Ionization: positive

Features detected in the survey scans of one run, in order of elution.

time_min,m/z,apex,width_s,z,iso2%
13.72,101.508,1.2e1,9,-,-
13.72,140.961,1.0e1,3,-,-
13.72,377.343,5.1e0,4,-,-
13.72,112.520,3.5e1,18,-,-
13.73,284.912,2.2e1,5,-,-
13.73,130.968,1.0e1,3,-,-
13.75,466.279,1.2e1,4,-,-
13.75,146.976,8.1e0,5,-,-
13.76,241.887,1.9e1,6,-,-
13.76,487.385,8.1e0,3,-,-
13.77,145.958,2.6e1,4,-,-
13.77,183.963,5.4e0,4,-,-
13.77,113.524,3.0e0,6,-,-
13.78,158.960,1.9e1,4,-,-
13.78,258.916,6.1e0,4,-,-
13.79,112.521,2.8e1,6,-,-
13.79,539.194,2.3e1,4,-,-
13.80,223.998,2.3e1,6,-,-
13.80,165.991,1.6e1,4,-,-
13.80,244.882,8.1e0,6,-,-
13.80,263.247,5.5e0,6,-,-
13.81,110.021,2.4e1,13,-,-
13.81,438.409,7.1e0,5,-,-
13.82,100.016,1.3e1,3,-,-
13.82,282.921,9.9e0,5,-,-
13.83,746.577,1.3e1,7,-,-
13.84,158.968,2.5e1,9,-,-
13.84,146.983,7.1e0,3,-,-
13.85,241.887,2.2e1,4,-,-
13.85,145.959,2.1e1,5,-,-
13.85,101.506,1.0e1,5,-,-
13.85,566.576,7.1e0,4,-,-
13.86,115.967,2.6e1,8,-,-
13.87,100.957,6.1e0,7,-,-
13.87,110.521,5.1e0,4,-,-
13.87,608.611,3.0e0,4,-,-
13.88,648.664,3.0e0,6,-,-
13.89,101.512,1.2e1,8,-,-
13.89,337.285,1.2e1,2,-,-
13.89,102.085,5.6e0,5,-,-
13.89,223.993,2.7e1,6,-,-
13.89,112.206,4.1e0,5,-,-
13.89,545.376,3.0e0,4,-,-
13.90,165.990,1.7e1,4,-,-
13.90,140.475,4.1e0,4,-,-
13.91,182.963,2.8e1,3,-,-
13.91,101.075,1.9e1,8,-,-
13.91,100.958,9.1e0,6,-,-
13.92,101.963,8.1e0,6,-,-
13.92,164.002,5.1e0,6,-,-
13.92,112.834,3.0e0,3,-,-
13.92,485.811,2.0e0,4,-,-
13.93,179.000,7.1e0,2,-,-
13.93,108.017,3.0e0,5,-,-
13.93,480.442,3.0e0,5,-,-
13.94,113.969,1.6e1,2,-,-
13.94,570.610,2.0e0,4,-,-
13.94,114.015,1.2e1,4,-,-
13.94,128.956,1.1e1,5,-,-
13.94,282.224,3.0e0,6,-,-
13.95,144.990,1.5e1,4,-,-
13.95,101.506,1.4e1,6,-,-
13.95,161.980,1.0e1,6,-,-
13.95,834.635,7.1e0,4,-,-
13.95,596.625,4.1e0,3,-,-
13.96,186.983,3.5e1,10,-,-
13.96,117.960,8.2e0,6,-,-
13.96,702.550,8.1e0,6,-,-
13.96,146.988,6.8e0,4,-,-
13.96,131.534,3.0e0,3,-,-
13.96,128.041,2.0e0,5,-,-
13.97,570.460,1.0e1,6,-,-
13.97,313.913,8.1e0,7,-,-
13.97,153.131,3.0e0,6,-,-
13.97,108.961,3.0e0,6,-,-
13.98,241.889,2.7e1,5,-,-
13.98,100.014,2.1e1,28,-,-
13.98,153.964,6.1e0,4,-,-
13.98,182.195,4.1e0,3,-,-
13.99,141.000,3.7e1,12,-,-
13.99,156.999,1.3e1,4,-,-
13.99,101.012,1.0e1,6,-,-
13.99,615.483,5.1e0,9,-,-
14.00,141.984,3.4e1,4,-,-
14.00,186.987,3.0e1,6,-,-
14.00,774.610,5.1e0,4,-,-
14.00,451.170,3.0e0,5,-,-
14.01,110.018,2.3e1,11,-,-
14.01,101.514,1.1e1,5,-,-
14.02,113.018,3.4e1,53,-,-
14.02,747.559,4.1e0,3,-,-
14.03,102.509,7.1e0,4,-,-
14.03,224.993,7.1e0,4,-,-
14.04,751.518,7.3e0,5,-,-
14.05,182.968,3.6e1,4,-,-
14.05,110.021,1.9e1,20,-,-
14.05,183.964,7.1e0,4,-,-
14.05,790.602,5.1e0,5,-,-
14.06,223.994,2.5e1,4,-,-
14.06,145.960,2.4e1,15,-,-
